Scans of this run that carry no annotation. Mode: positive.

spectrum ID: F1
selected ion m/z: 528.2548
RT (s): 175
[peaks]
188.0474 ... 16
199.1555 ... 12
205.0719 ... 22
302.1141 ... 100
303.1153 ... 21
END

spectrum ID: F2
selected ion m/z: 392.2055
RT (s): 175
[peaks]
103.0399 ... 5
120.0656 ... 100
121.0674 ... 8
183.0889 ... 4
200.1140 ... 10
228.1069 ... 4
233.1361 ... 32
234.1394 ... 9
245.1558 ... 10
END

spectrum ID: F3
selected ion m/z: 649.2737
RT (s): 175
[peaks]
120.0653 ... 58
132.0859 ... 12
157.1136 ... 72
185.1044 ... 100
201.0996 ... 18
212.0768 ... 11
235.0783 ... 41
243.1030 ... 10
245.0851 ... 13
247.1118 ... 14
256.1326 ... 25
263.0689 ... 24
279.1348 ... 30
300.1169 ... 14
334.0980 ... 27
371.1461 ... 34
372.1495 ... 12
405.1267 ... 13
447.1754 ... 11
471.1645 ... 12
482.1364 ... 18
490.2021 ... 13
END

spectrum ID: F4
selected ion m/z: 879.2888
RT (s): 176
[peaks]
120.0658 ... 28
130.0471 ... 23
159.0708 ... 31
244.0632 ... 26
273.1005 ... 94
284.0672 ... 36
301.0919 ... 100
302.0932 ... 24
336.1483 ... 22
399.0803 ... 23
416.1036 ... 89
417.1056 ... 27
464.1916 ... 23
487.1334 ... 50
527.1213 ... 34
544.1477 ... 44
545.1526 ... 20
579.2051 ... 24
663.2076 ... 21
674.1726 ... 26
691.1960 ... 70
879.2911 ... 75
END

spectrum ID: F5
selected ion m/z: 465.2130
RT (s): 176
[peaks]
103.0456 ... 5
120.0712 ... 100
121.0738 ... 11
144.0687 ... 6
146.0482 ... 14
159.0787 ... 16
188.0555 ... 83
189.0586 ... 11
205.0808 ... 22
233.1465 ... 71
234.1486 ... 11
261.1385 ... 5
318.1548 ... 7
END

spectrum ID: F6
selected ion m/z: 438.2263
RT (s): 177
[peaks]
110.0624 ... 100
130.0541 ... 17
132.0690 ... 11
138.0539 ... 10
146.0483 ... 9
159.0786 ... 24
170.0471 ... 11
178.1201 ... 10
183.1340 ... 15
188.0557 ... 34
205.0796 ... 11
211.1279 ... 9
223.1354 ... 29
233.1205 ... 12
234.1061 ... 7
251.1290 ... 27
279.1232 ... 27
302.1249 ... 47
346.1943 ... 16
348.1744 ... 61
349.1771 ... 12
392.1977 ... 17
END

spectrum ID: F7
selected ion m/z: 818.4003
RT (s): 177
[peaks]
159.0786 ... 10
199.0926 ... 14
212.0524 ... 11
215.1196 ... 9
229.0770 ... 11
233.1469 ... 19
243.1147 ... 15
261.1375 ... 26
287.1129 ... 23
310.1154 ... 16
327.0674 ... 15
328.1235 ... 25
344.0930 ... 38
345.0826 ... 10
362.1656 ... 15
459.1517 ... 10
459.2082 ... 100
460.2104 ... 27
558.2068 ... 13
653.2695 ... 11
816.3939 ... 9
818.4011 ... 13
END

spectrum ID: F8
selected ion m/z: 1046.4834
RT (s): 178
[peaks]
187.1305 ... 19
229.0778 ... 20
329.1595 ... 17
343.1373 ... 19
344.0968 ... 64
457.1721 ... 44
540.2026 ... 26
541.1895 ... 25
558.2131 ... 100
559.2159 ... 22
653.2792 ... 28
654.2672 ... 31
671.2892 ... 74
672.2914 ... 25
784.3099 ... 19
785.2989 ... 25
802.3203 ... 48
803.3222 ... 18
898.3754 ... 23
915.3972 ... 35
916.4001 ... 23
1046.4839 ... 99
END

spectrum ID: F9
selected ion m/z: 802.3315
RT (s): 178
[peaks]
125.0613 ... 7
159.0801 ... 6
228.1180 ... 14
229.1023 ... 14
246.1267 ... 28
256.1265 ... 28
257.1301 ... 5
274.0997 ... 21
284.1199 ... 57
285.1227 ... 10
301.1445 ... 6
315.1230 ... 9
371.1449 ... 11
412.1695 ... 41
413.1712 ... 10
432.1933 ... 8
512.2146 ... 7
529.2402 ... 100
530.2438 ... 29
531.2448 ... 5
685.2617 ... 5
802.3331 ... 10
END

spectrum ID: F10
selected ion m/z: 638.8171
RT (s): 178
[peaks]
120.0721 ... 89
129.0926 ... 26
136.0647 ... 42
143.1069 ... 43
147.1009 ... 43
159.1011 ... 27
166.0744 ... 61
171.1010 ... 89
199.1658 ... 32
201.1096 ... 76
226.1036 ... 25
229.1023 ... 26
229.1383 ... 55
239.1578 ... 30
260.0693 ... 27
284.1770 ... 100
294.1597 ... 71
302.1122 ... 57
355.1361 ... 35
464.1841 ... 34
474.1483 ... 29
587.2242 ... 33
END

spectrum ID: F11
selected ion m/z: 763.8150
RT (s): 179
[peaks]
159.0799 ... 18
185.1516 ... 7
188.0575 ... 6
205.0829 ... 9
213.1449 ... 4
242.0967 ... 8
302.1289 ... 100
303.1317 ... 21
400.1674 ... 8
410.1530 ... 5
428.1617 ... 8
470.1209 ... 5
487.1436 ... 6
488.1963 ... 5
569.1787 ... 6
586.2026 ... 5
699.2805 ... 9
729.2838 ... 12
730.2859 ... 6
END

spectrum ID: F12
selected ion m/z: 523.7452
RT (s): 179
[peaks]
104.0454 ... 18
132.0921 ... 34
142.1116 ... 10
169.1223 ... 14
187.1308 ... 100
188.1338 ... 13
201.0831 ... 10
212.0515 ... 33
215.1246 ... 42
217.1221 ... 27
228.1169 ... 18
229.0770 ... 65
230.0622 ... 21
245.1153 ... 11
245.1690 ... 42
310.0446 ... 22
327.0704 ... 37
329.1569 ... 15
343.1381 ... 13
344.0959 ... 77
345.0977 ... 17
457.1711 ... 25
END

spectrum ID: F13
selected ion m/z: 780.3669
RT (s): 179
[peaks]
120.0711 ... 60
136.0647 ... 14
187.0929 ... 68
205.0801 ... 10
221.0748 ... 26
300.1667 ... 17
318.1560 ... 40
323.1130 ... 11
334.1494 ... 16
368.1313 ... 100
369.1336 ... 24
431.2310 ... 23
436.1882 ... 20
453.2130 ... 40
454.2156 ... 12
481.2062 ... 52
482.2077 ... 15
549.2623 ... 14
566.2881 ... 37
567.2914 ... 15
594.2805 ... 45
595.2833 ... 14
END

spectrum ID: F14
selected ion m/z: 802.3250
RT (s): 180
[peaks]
125.0604 ... 6
159.0786 ... 8
228.1163 ... 16
229.0997 ... 14
246.1237 ... 25
247.1281 ... 5
256.1236 ... 35
257.1274 ... 6
274.0965 ... 24
284.1170 ... 59
285.1185 ... 9
301.1411 ... 8
315.1190 ... 8
371.1422 ... 10
412.1649 ... 46
413.1667 ... 11
432.1888 ... 9
512.2113 ... 6
529.2343 ... 100
530.2371 ... 26
531.2388 ... 5
802.3338 ... 11
END

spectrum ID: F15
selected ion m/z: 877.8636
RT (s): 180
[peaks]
159.0783 ... 28
228.1158 ... 42
229.1002 ... 33
246.1254 ... 48
256.1239 ... 31
284.1169 ... 52
315.1197 ... 17
400.1620 ... 15
412.1646 ... 59
413.1674 ... 16
416.1081 ... 17
428.1578 ... 13
487.1398 ... 13
529.2345 ... 100
530.2360 ... 33
569.1757 ... 14
586.1994 ... 22
682.2513 ... 14
699.2747 ... 38
700.2751 ... 14
798.3353 ... 53
799.3373 ... 20
END

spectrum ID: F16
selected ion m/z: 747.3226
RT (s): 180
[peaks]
120.0712 ... 12
183.1339 ... 11
195.0599 ... 13
211.1269 ... 16
212.0858 ... 40
259.0862 ... 10
266.1278 ... 14
276.1118 ... 11
297.1683 ... 13
302.1238 ... 10
307.1521 ... 15
308.1363 ... 38
325.1608 ... 100
326.1628 ... 16
334.1280 ... 10
358.1832 ... 10
444.2249 ... 9
455.1930 ... 14
472.2173 ... 31
473.2211 ... 12
658.2780 ... 9
747.3174 ... 15
END

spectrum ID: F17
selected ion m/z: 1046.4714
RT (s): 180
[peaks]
187.1282 ... 24
215.1207 ... 25
229.0740 ... 30
344.0934 ... 58
457.1676 ... 40
540.1992 ... 44
541.1826 ... 31
558.2053 ... 95
559.2108 ... 24
636.2450 ... 28
643.2853 ... 36
653.2727 ... 26
654.2600 ... 44
671.2797 ... 79
672.2820 ... 30
784.2976 ... 31
785.2968 ... 48
802.3090 ... 46
803.3129 ... 29
915.3832 ... 48
916.3871 ... 38
1046.4701 ... 100
END

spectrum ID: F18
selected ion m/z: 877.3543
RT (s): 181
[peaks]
130.0531 ... 16
159.0768 ... 31
185.1473 ... 16
228.1138 ... 53
229.0980 ... 35
242.0920 ... 17
246.1225 ... 41
256.1218 ... 40
284.1137 ... 72
315.1164 ... 16
400.1582 ... 18
412.1601 ... 62
416.1027 ... 19
428.1530 ... 19
487.1330 ... 19
529.2294 ... 100
530.2314 ... 31
586.1937 ... 26
699.2668 ... 36
700.2691 ... 16
798.3267 ... 44
799.3289 ... 18
END

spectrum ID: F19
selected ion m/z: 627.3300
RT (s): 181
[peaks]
125.0592 ... 19
159.0771 ... 27
199.1621 ... 10
227.1551 ... 6
233.1447 ... 4
256.1213 ... 59
257.1241 ... 14
284.1136 ... 77
285.1169 ... 13
287.1132 ... 32
288.1167 ... 6
302.1210 ... 5
304.1373 ... 38
305.1412 ... 8
351.1018 ... 8
401.1822 ... 100
402.1845 ... 23
403.1873 ... 4
END

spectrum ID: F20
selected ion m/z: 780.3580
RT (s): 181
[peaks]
120.0694 ... 58
136.0623 ... 19
187.0904 ... 80
205.0784 ... 16
221.0717 ... 27
261.1351 ... 19
300.1650 ... 27
318.1519 ... 41
329.1933 ... 16
368.1262 ... 100
369.1296 ... 26
431.2271 ... 31
436.1854 ... 28
453.2093 ... 52
454.2116 ... 18
481.2009 ... 55
482.2033 ... 16
549.2567 ... 23
566.2809 ... 43
567.2842 ... 16
594.2735 ... 47
595.2792 ... 22
END

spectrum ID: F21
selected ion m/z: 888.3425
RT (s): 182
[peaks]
130.0528 ... 30
159.0773 ... 33
185.1475 ... 89
213.1394 ... 61
226.0992 ... 19
228.1120 ... 60
229.0982 ... 38
246.1217 ... 68
256.1218 ... 45
284.1121 ... 58
285.1177 ... 19
300.1284 ... 21
384.1823 ... 23
412.1604 ... 46
513.2185 ... 19
529.2293 ... 100
530.2308 ... 33
551.2120 ... 41
586.2003 ... 21
699.2676 ... 20
798.3250 ... 43
820.3008 ... 37
END

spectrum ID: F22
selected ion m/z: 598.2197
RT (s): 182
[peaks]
110.0616 ... 22
120.0671 ... 34
121.0538 ... 42
130.0520 ... 34
146.1039 ... 32
159.0764 ... 35
185.1478 ... 100
186.1525 ... 23
187.0237 ... 32
213.1393 ... 55
228.1139 ... 27
229.1307 ... 27
256.1194 ... 22
269.0565 ... 35
299.1170 ... 29
361.1236 ... 22
460.0976 ... 49
470.2116 ... 22
474.6618 ... 41
497.6596 ... 47
533.1754 ... 32
583.2111 ... 26
END

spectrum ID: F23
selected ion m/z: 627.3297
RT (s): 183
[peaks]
125.0594 ... 29
132.0684 ... 5
144.0666 ... 5
159.0767 ... 38
199.1621 ... 19
227.1551 ... 7
256.1211 ... 76
257.1234 ... 14
284.1140 ... 90
285.1161 ... 18
287.1129 ... 43
288.1162 ... 10
302.1227 ... 6
304.1374 ... 49
305.1408 ... 11
351.1012 ... 5
401.1820 ... 100
402.1843 ... 29
403.1893 ... 4
END

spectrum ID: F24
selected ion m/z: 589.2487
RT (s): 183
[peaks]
343.1342 ... 100
344.1368 ... 17
464.1754 ... 5
465.1801 ... 6
589.2479 ... 10
END

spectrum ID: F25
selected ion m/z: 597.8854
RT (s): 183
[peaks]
120.0685 ... 37
130.0551 ... 42
136.0617 ... 45
146.1038 ... 100
147.0767 ... 27
163.0230 ... 29
166.0728 ... 34
172.0519 ... 25
173.1102 ... 32
185.1461 ... 40
186.1095 ... 28
186.1517 ... 25
197.1090 ... 25
201.1049 ... 26
227.1513 ... 36
228.1143 ... 33
259.1758 ... 37
274.0872 ... 25
315.0946 ... 25
317.0887 ... 26
417.1068 ... 25
582.7073 ... 43
END

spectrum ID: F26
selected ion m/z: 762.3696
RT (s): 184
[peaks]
120.0697 ... 52
136.0632 ... 52
157.1197 ... 38
185.1133 ... 29
201.1055 ... 36
219.0928 ... 32
235.0871 ... 32
263.0771 ... 37
299.1099 ... 46
300.1260 ... 64
301.1325 ... 59
302.1225 ... 79
332.1680 ... 31
334.1085 ... 100
405.1391 ... 45
447.1825 ... 38
448.1805 ... 28
473.1970 ... 35
518.2169 ... 58
585.2155 ... 43
586.2203 ... 26
762.3726 ... 32
END

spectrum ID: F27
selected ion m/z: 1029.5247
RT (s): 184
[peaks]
187.1332 ... 31
215.1266 ... 26
343.1408 ... 43
345.0841 ... 43
458.1634 ... 56
524.1701 ... 24
541.1934 ... 29
542.1818 ... 29
559.2033 ... 97
560.2063 ... 26
571.2376 ... 29
644.2877 ... 25
654.2741 ... 54
655.2662 ... 41
672.2788 ... 100
767.3493 ... 41
768.3408 ... 40
785.3589 ... 68
880.4286 ... 27
881.4186 ... 26
898.4387 ... 52
1029.5256 ... 64
END

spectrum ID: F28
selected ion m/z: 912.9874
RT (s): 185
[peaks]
129.0945 ... 29
169.0873 ... 22
187.1335 ... 100
215.1260 ... 69
231.1572 ... 30
256.1148 ... 24
268.1501 ... 30
330.1505 ... 16
343.1407 ... 22
345.0862 ... 33
399.2372 ... 57
444.1866 ... 18
486.2644 ... 23
542.1807 ... 16
559.2039 ... 37
644.2874 ... 16
655.2648 ... 17
672.2809 ... 23
685.3215 ... 16
767.3508 ... 16
814.4601 ... 29
815.4642 ... 17
END

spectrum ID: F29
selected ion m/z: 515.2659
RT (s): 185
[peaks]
120.0744 ... 10
132.0928 ... 20
136.0650 ... 9
143.1159 ... 9
163.0300 ... 9
169.1246 ... 12
187.1329 ... 100
188.1373 ... 9
197.1184 ... 16
199.1681 ... 10
201.1113 ... 10
202.0718 ... 15
213.0371 ... 10
215.1273 ... 37
230.0637 ... 28
245.1722 ... 20
328.0563 ... 13
330.1451 ... 15
343.1407 ... 14
345.0857 ... 45
444.1809 ... 9
458.1625 ... 17
END

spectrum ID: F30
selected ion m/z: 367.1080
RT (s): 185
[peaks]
98.9700 ... 4
110.0115 ... 6
110.9747 ... 4
120.0727 ... 12
131.0641 ... 4
135.0364 ... 18
145.0214 ... 32
146.0516 ... 7
148.1010 ... 6
149.9574 ... 5
159.0778 ... 9
163.0305 ... 100
170.0470 ... 6
173.1227 ... 5
185.0595 ... 8
188.0591 ... 23
195.0630 ... 5
203.0582 ... 11
262.1540 ... 6
287.0394 ... 7
306.1142 ... 5
327.1150 ... 6
END

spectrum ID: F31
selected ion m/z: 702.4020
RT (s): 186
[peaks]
155.0779 ... 48
177.0978 ... 23
183.1451 ... 92
205.0936 ... 24
240.1629 ... 26
254.1439 ... 79
268.1592 ... 70
325.1796 ... 34
339.2302 ... 72
367.2249 ... 25
387.2309 ... 38
396.2493 ... 44
415.2232 ... 21
424.2442 ... 39
472.2429 ... 25
543.3167 ... 37
546.3146 ... 82
547.3195 ... 20
571.3096 ... 50
572.3133 ... 19
603.3376 ... 28
702.4028 ... 100
END

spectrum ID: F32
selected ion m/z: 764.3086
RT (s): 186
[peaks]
110.0685 ... 29
120.0776 ... 71
130.0619 ... 51
132.0761 ... 24
141.0988 ... 19
157.0558 ... 95
159.0872 ... 78
169.0951 ... 25
187.0820 ... 35
227.1084 ... 58
256.1258 ... 25
265.1485 ... 49
270.1169 ... 66
271.1211 ... 33
280.1013 ... 24
288.1270 ... 100
289.1285 ... 26
298.1115 ... 62
316.1215 ... 65
317.1263 ... 21
411.1925 ... 24
498.2215 ... 26
END

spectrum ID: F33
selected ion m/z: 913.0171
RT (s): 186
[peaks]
129.0997 ... 23
136.0709 ... 29
169.0930 ... 30
187.1386 ... 100
215.1334 ... 45
231.1673 ... 50
268.1627 ... 26
299.1344 ... 24
330.1578 ... 32
343.1550 ... 31
345.0940 ... 50
399.2552 ... 46
458.1773 ... 41
486.2865 ... 28
522.2727 ... 25
542.2092 ... 32
559.2208 ... 39
654.3007 ... 26
655.2746 ... 38
672.2996 ... 35
683.3958 ... 28
814.4766 ... 32
END

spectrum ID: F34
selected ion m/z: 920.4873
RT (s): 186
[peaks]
163.0329 ... 30
173.1230 ... 46
201.1180 ... 60
300.1830 ... 34
329.1368 ... 80
330.1401 ... 31
377.1387 ... 48
463.2062 ... 35
476.2035 ... 44
490.2202 ... 53
511.2398 ... 73
512.2319 ... 33
529.2538 ... 44
631.2986 ... 38
648.3121 ... 34
676.3156 ... 100
690.3217 ... 32
710.7772 ... 31
771.4052 ... 36
789.3886 ... 70
790.3924 ... 41
920.4767 ... 79
END

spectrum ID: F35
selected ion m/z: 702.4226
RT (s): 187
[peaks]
155.0822 ... 46
177.1025 ... 21
183.1501 ... 98
205.0984 ... 21
211.1454 ... 54
240.1723 ... 26
254.1515 ... 76
268.1664 ... 84
325.1889 ... 37
339.2410 ... 63
367.2369 ... 27
387.2411 ... 35
396.2625 ... 42
415.2361 ... 27
424.2555 ... 59
444.2607 ... 32
543.3307 ... 34
546.3301 ... 69
547.3339 ... 25
571.3265 ... 44
572.3292 ... 20
702.4211 ... 100
END

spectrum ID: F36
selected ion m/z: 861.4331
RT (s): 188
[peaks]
133.0616 ... 43
184.0717 ... 19
186.0873 ... 55
187.1079 ... 21
202.0838 ... 27
213.0515 ... 27
230.0773 ... 67
247.1051 ... 100
250.1198 ... 25
283.1431 ... 22
284.0885 ... 19
299.1715 ... 18
301.1165 ... 47
301.1522 ... 61
318.1413 ... 63
414.2340 ... 36
415.2035 ... 27
431.2254 ... 47
436.2209 ... 20
464.2165 ... 37
485.2792 ... 19
692.3284 ... 20
END

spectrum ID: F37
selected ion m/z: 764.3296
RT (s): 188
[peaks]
120.0815 ... 80
130.0680 ... 36
157.0607 ... 64
159.0916 ... 100
169.0976 ... 50
170.0623 ... 32
184.0684 ... 30
185.0920 ... 32
187.0863 ... 48
227.1142 ... 42
227.1769 ... 37
265.1582 ... 61
270.1244 ... 46
272.1743 ... 39
288.1363 ... 73
298.1215 ... 51
299.1396 ... 62
316.1313 ... 75
317.1317 ... 35
320.1659 ... 34
375.1985 ... 30
475.1743 ... 38
END

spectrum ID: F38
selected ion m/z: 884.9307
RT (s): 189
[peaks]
159.0883 ... 82
185.1635 ... 26
228.1303 ... 28
242.1452 ... 79
243.1284 ... 31
256.1403 ... 72
260.1573 ... 49
284.1352 ... 59
301.1094 ... 47
301.1601 ... 30
315.1403 ... 33
392.2119 ... 46
412.1930 ... 100
413.1916 ... 30
428.1837 ... 28
487.1632 ... 33
513.2542 ... 27
529.2665 ... 35
543.2823 ... 94
585.2668 ... 26
699.3220 ... 30
798.3814 ... 39
END

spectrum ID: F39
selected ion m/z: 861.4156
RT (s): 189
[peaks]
133.0584 ... 38
185.1237 ... 43
186.0830 ... 35
187.0909 ... 36
215.1344 ... 44
230.0721 ... 63
243.1295 ... 35
244.1261 ... 39
247.1009 ... 90
284.0845 ... 67
301.1103 ... 34
301.1479 ... 56
318.1352 ... 58
329.1431 ... 46
353.1734 ... 72
365.1389 ... 36
371.1848 ... 100
431.2198 ... 35
432.2344 ... 41
470.2589 ... 37
577.2835 ... 44
731.3622 ... 38
END

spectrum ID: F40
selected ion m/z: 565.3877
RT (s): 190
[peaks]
120.0813 ... 6
129.0994 ... 8
132.0993 ... 7
145.0795 ... 5
159.0884 ... 11
170.0540 ... 6
175.1184 ... 7
185.1240 ... 11
219.1405 ... 8
229.1133 ... 5
243.1672 ... 11
245.0884 ... 5
279.1654 ... 8
297.1167 ... 6
299.1331 ... 5
482.1772 ... 5
489.2874 ... 5
526.3165 ... 5
547.3842 ... 7
563.2934 ... 7
563.3550 ... 7
565.3872 ... 100
END

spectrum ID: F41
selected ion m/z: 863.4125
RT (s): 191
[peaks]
101.0666 ... 50
120.0742 ... 56
129.0949 ... 30
136.0677 ... 23
182.0721 ... 25
197.1189 ... 64
200.1307 ... 29
203.0937 ... 25
215.1296 ... 68
225.1133 ... 32
231.0847 ... 24
235.0949 ... 44
242.1380 ... 31
244.1174 ... 27
247.0936 ... 24
263.0916 ... 23
301.1355 ... 25
329.1340 ... 54
353.1670 ... 45
357.1976 ... 27
371.1767 ... 100
472.2203 ... 29
END

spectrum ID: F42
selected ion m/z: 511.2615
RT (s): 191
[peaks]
109.0928 ... 13
123.1072 ... 15
129.0957 ... 15
130.0789 ... 30
131.0807 ... 18
144.0938 ... 25
145.0909 ... 16
157.0466 ... 11
161.1237 ... 15
183.0519 ... 18
187.1428 ... 21
191.1019 ... 13
192.0869 ... 11
213.1565 ... 13
241.1145 ... 12
268.1371 ... 13
297.1165 ... 11
299.1258 ... 14
327.0960 ... 11
331.1750 ... 17
493.1592 ... 12
511.2597 ... 100
END

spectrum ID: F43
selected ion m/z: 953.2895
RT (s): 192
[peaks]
285.1118 ... 7
299.1268 ... 100
300.1299 ... 24
301.1051 ... 5
301.1389 ... 7
303.1211 ... 21
475.1519 ... 96
476.1546 ... 27
477.1567 ... 7
601.2405 ... 8
END

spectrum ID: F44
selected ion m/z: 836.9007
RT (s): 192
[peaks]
120.0745 ... 9
169.1263 ... 7
177.0932 ... 9
185.0842 ... 7
197.1207 ... 14
205.0865 ... 18
213.0794 ... 8
229.1449 ... 100
230.1466 ... 13
284.1124 ... 43
304.1510 ... 9
310.1990 ... 9
344.1683 ... 15
381.1625 ... 7
425.2204 ... 10
512.2498 ... 47
513.2517 ... 8
548.2097 ... 9
597.2610 ... 9
613.3485 ... 7
716.3243 ... 6
744.3192 ... 6
END

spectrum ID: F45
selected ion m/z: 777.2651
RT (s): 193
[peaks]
159.0860 ... 6
201.1113 ... 6
284.1322 ... 6
285.1111 ... 22
286.1165 ... 9
297.1072 ... 6
299.1256 ... 100
300.1307 ... 33
301.1346 ... 12
303.1225 ... 13
313.1396 ... 22
430.2771 ... 8
475.1484 ... 24
476.1566 ... 10
490.1912 ... 6
529.2462 ... 6
582.2363 ... 26
583.2355 ... 19
584.2333 ... 7
599.2587 ... 28
600.2618 ... 16
775.2874 ... 13
END

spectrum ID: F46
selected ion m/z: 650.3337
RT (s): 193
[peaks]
120.0736 ... 21
129.0935 ... 20
132.0952 ... 25
143.1108 ... 31
169.1246 ... 22
183.1035 ... 29
189.1162 ... 48
197.1178 ... 22
200.1303 ... 100
201.1122 ... 39
228.1224 ... 42
230.1100 ... 20
233.1539 ... 22
240.1256 ... 29
299.1245 ... 38
329.1702 ... 47
341.2035 ... 23
397.2305 ... 27
411.2184 ... 22
428.2332 ... 20
457.2232 ... 24
503.1639 ... 22
END

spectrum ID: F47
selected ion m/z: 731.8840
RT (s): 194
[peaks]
120.0752 ... 27
173.1219 ... 22
187.1357 ... 100
197.1190 ... 18
199.1746 ... 19
201.1167 ... 29
207.1050 ... 34
212.0569 ... 16
215.1307 ... 61
217.0890 ... 26
229.0845 ... 33
235.0982 ... 50
245.1773 ... 51
330.1672 ... 67
344.1063 ... 57
345.1086 ... 20
348.1779 ... 44
443.1677 ... 21
457.1872 ... 18
544.2128 ... 23
544.2912 ... 26
643.3550 ... 18
END

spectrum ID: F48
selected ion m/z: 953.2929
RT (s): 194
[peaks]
285.1115 ... 6
299.1273 ... 100
300.1307 ... 29
301.1409 ... 8
303.1210 ... 20
475.1530 ... 76
476.1560 ... 28
477.1606 ... 6
479.1497 ... 4
583.2315 ... 6
601.2427 ... 6
END

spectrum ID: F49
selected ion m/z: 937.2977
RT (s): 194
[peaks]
297.1117 ... 12
299.1272 ... 86
300.1299 ... 13
475.1528 ... 85
476.1557 ... 22
477.1592 ... 5
583.2328 ... 100
584.2352 ... 45
585.2396 ... 12
759.2587 ... 35
760.2612 ... 15
761.2681 ... 12
935.2823 ... 18
937.2928 ... 7
END

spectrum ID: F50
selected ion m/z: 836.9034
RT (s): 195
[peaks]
120.0748 ... 41
169.1281 ... 38
173.1215 ... 27
197.1208 ... 21
201.1156 ... 25
205.0905 ... 39
229.1461 ... 100
230.1484 ... 42
284.1133 ... 49
286.1491 ... 25
299.1280 ... 29
300.1254 ... 21
344.1702 ... 41
413.2686 ... 21
425.2234 ... 34
426.1899 ... 30
462.2489 ... 31
512.2555 ... 42
548.2253 ... 22
554.2236 ... 32
597.2693 ... 34
613.3509 ... 22
END

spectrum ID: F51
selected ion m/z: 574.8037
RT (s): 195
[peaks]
120.0783 ... 99
143.1156 ... 11
159.1093 ... 12
166.0826 ... 100
167.0856 ... 12
171.1088 ... 33
187.1038 ... 10
199.1774 ... 13
201.1191 ... 36
203.0625 ... 10
228.1285 ... 10
229.1134 ... 13
239.1707 ... 19
256.1962 ... 9
260.0829 ... 10
279.1639 ... 11
284.1906 ... 46
285.1949 ... 9
286.1339 ... 14
302.1267 ... 15
341.2096 ... 11
474.1748 ... 9
END

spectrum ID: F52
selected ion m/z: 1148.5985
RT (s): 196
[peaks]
284.1913 ... 30
286.1343 ... 8
302.1292 ... 10
339.1971 ... 8
369.2773 ... 14
397.2741 ... 13
452.2780 ... 9
456.2343 ... 10
474.1740 ... 10
569.3198 ... 22
587.2552 ... 24
656.3491 ... 13
737.4030 ... 19
752.3293 ... 8
755.4143 ... 18
870.4399 ... 29
871.4424 ... 25
955.5258 ... 7
965.5121 ... 8
983.5227 ... 41
984.5201 ... 21
1148.5973 ... 100
END

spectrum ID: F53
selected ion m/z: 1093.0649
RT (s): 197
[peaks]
120.0784 ... 7
141.1004 ... 5
212.1341 ... 5
229.1523 ... 100
230.1557 ... 16
251.1475 ... 8
284.1216 ... 60
285.1247 ... 8
344.1781 ... 25
381.1760 ... 5
414.2094 ... 12
425.2355 ... 5
457.2480 ... 5
512.2662 ... 95
513.2696 ... 32
514.2737 ... 7
597.2786 ... 7
625.3500 ... 5
717.3646 ... 14
788.4310 ... 5
816.4305 ... 26
817.4320 ... 9
END

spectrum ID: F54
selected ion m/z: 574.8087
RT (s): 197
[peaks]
120.0792 ... 76
143.1157 ... 14
149.0589 ... 13
159.1094 ... 15
166.0846 ... 100
167.0884 ... 26
171.1116 ... 33
199.1771 ... 11
201.1217 ... 39
203.0637 ... 14
211.1767 ... 14
239.1738 ... 19
242.0746 ... 14
260.0861 ... 26
279.1653 ... 17
284.1940 ... 59
286.1383 ... 23
299.1033 ... 25
352.2488 ... 11
355.1504 ... 11
369.2812 ... 14
454.2230 ... 15
END

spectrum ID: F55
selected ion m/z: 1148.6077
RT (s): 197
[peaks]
138.0553 ... 19
284.1930 ... 42
302.1296 ... 14
341.2117 ... 15
452.2804 ... 17
474.1818 ... 17
530.2398 ... 17
569.3243 ... 13
587.2566 ... 29
639.3500 ... 17
656.3555 ... 23
682.3298 ... 14
737.4107 ... 18
755.4214 ... 37
870.4434 ... 59
871.4522 ... 26
872.4504 ... 14
955.5308 ... 16
965.5228 ... 17
983.5266 ... 31
984.5308 ... 19
1148.6062 ... 100
END

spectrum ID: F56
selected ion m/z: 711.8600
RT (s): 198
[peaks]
132.1012 ... 28
159.0905 ... 93
159.1097 ... 50
184.0706 ... 55
187.1049 ... 45
202.0811 ... 69
217.1131 ... 51
231.1653 ... 60
250.1154 ... 38
274.1168 ... 27
283.1365 ... 51
297.1569 ... 46
299.1352 ... 31
301.1454 ... 100
302.1100 ... 41
315.1583 ... 26
365.1380 ... 28
392.1827 ... 41
415.1895 ... 33
436.2139 ... 52
464.2078 ... 58
692.3159 ... 44
END

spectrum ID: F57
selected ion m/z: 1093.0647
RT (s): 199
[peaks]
120.0802 ... 10
141.0997 ... 8
185.0909 ... 7
212.1371 ... 8
229.1523 ... 72
230.1542 ... 10
251.1465 ... 14
284.1204 ... 50
284.1575 ... 7
285.1246 ... 8
344.1761 ... 24
397.1977 ... 8
414.2086 ... 9
512.2667 ... 100
513.2687 ... 23
514.2779 ... 9
625.3509 ... 7
706.8448 ... 8
717.3609 ... 8
718.3762 ... 7
816.4338 ... 25
817.4358 ... 11
END

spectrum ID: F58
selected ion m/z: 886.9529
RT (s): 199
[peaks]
130.0630 ... 28
159.0892 ... 100
200.1372 ... 71
216.0973 ... 21
228.1315 ... 92
229.1517 ... 37
270.1058 ... 43
288.1220 ... 17
299.0988 ... 15
306.1263 ... 16
316.1263 ... 60
329.1778 ... 21
341.2144 ... 56
373.1479 ... 20
428.2460 ... 18
474.1945 ... 21
475.1807 ... 17
492.2025 ... 39
538.2894 ... 26
556.3023 ... 30
669.3854 ... 34
768.4557 ... 21
END

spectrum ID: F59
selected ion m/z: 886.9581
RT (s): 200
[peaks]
130.0648 ... 14
159.0912 ... 100
160.0952 ... 14
170.0586 ... 15
200.1392 ... 67
216.0994 ... 20
228.1346 ... 80
270.1076 ... 34
288.1245 ... 17
299.1024 ... 19
306.1277 ... 19
316.1282 ... 45
317.1345 ... 16
329.1804 ... 30
341.2169 ... 38
428.2505 ... 17
474.1978 ... 15
475.1801 ... 18
492.2092 ... 41
556.3073 ... 19
669.3907 ... 36
670.3903 ... 14
END

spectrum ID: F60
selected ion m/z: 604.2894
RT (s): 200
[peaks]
101.0714 ... 39
120.0659 ... 27
130.0615 ... 34
136.0753 ... 21
141.1023 ... 38
155.1172 ... 53
159.0903 ... 58
169.1314 ... 18
183.1124 ... 51
200.1370 ... 100
201.1215 ... 25
216.0984 ... 31
228.1338 ... 25
287.1403 ... 17
297.1234 ... 17
299.1368 ... 52
300.1434 ... 32
304.1615 ... 17
307.1613 ... 28
311.1699 ... 25
329.1753 ... 19
453.2597 ... 19
END

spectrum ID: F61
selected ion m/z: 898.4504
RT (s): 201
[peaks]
101.0695 ... 11
155.1153 ... 12
159.0873 ... 30
183.1109 ... 19
200.1385 ... 100
216.1015 ... 10
228.1320 ... 63
229.1357 ... 9
244.1287 ... 14
270.1098 ... 21
286.1432 ... 14
311.1750 ... 12
316.1266 ... 17
329.1833 ... 11
341.2168 ... 23
345.0999 ... 11
443.2186 ... 13
492.2041 ... 12
514.1938 ... 11
538.2971 ... 17
669.3861 ... 12
684.2922 ... 10
END

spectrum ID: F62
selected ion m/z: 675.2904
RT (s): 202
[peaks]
110.0687 ... 12
136.0731 ... 9
142.0969 ... 8
163.0381 ... 7
218.1240 ... 8
233.1417 ... 8
249.1384 ... 7
307.1683 ... 10
381.2000 ... 7
406.2227 ... 8
416.0328 ... 8
425.2224 ... 19
426.2287 ... 10
442.3108 ... 9
453.2121 ... 10
466.1360 ... 7
471.2218 ... 9
498.2416 ... 8
499.2586 ... 100
500.2598 ... 41
501.2605 ... 12
675.2916 ... 55
END

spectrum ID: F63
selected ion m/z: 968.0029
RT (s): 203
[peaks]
169.1349 ... 7
197.1283 ... 6
229.1541 ... 100
230.1583 ... 14
235.1456 ... 9
263.1399 ... 7
284.1236 ... 49
285.1283 ... 7
299.1390 ... 12
304.1671 ... 7
344.1812 ... 18
425.2374 ... 8
439.2335 ... 7
467.2290 ... 6
475.1701 ... 7
512.2709 ... 53
513.2736 ... 19
538.2966 ... 7
548.2339 ... 7
566.3012 ... 9
567.2971 ... 7
744.3613 ... 6
END

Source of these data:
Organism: Homo sapiens
Acquired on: maXis
Preparation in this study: C18 reversed-phase LC-MS/MS, positive polarity, maXis instrument.
Method: C18 LC-MS/MS, positive mode, maXis
Material: stool
Clinical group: inflammatory bowel disease
Title: IBD Biobank Stool Samples - C18-LC-MS/MS Positive Polarity
Keywords: Human, IBD, Stool
MassIVE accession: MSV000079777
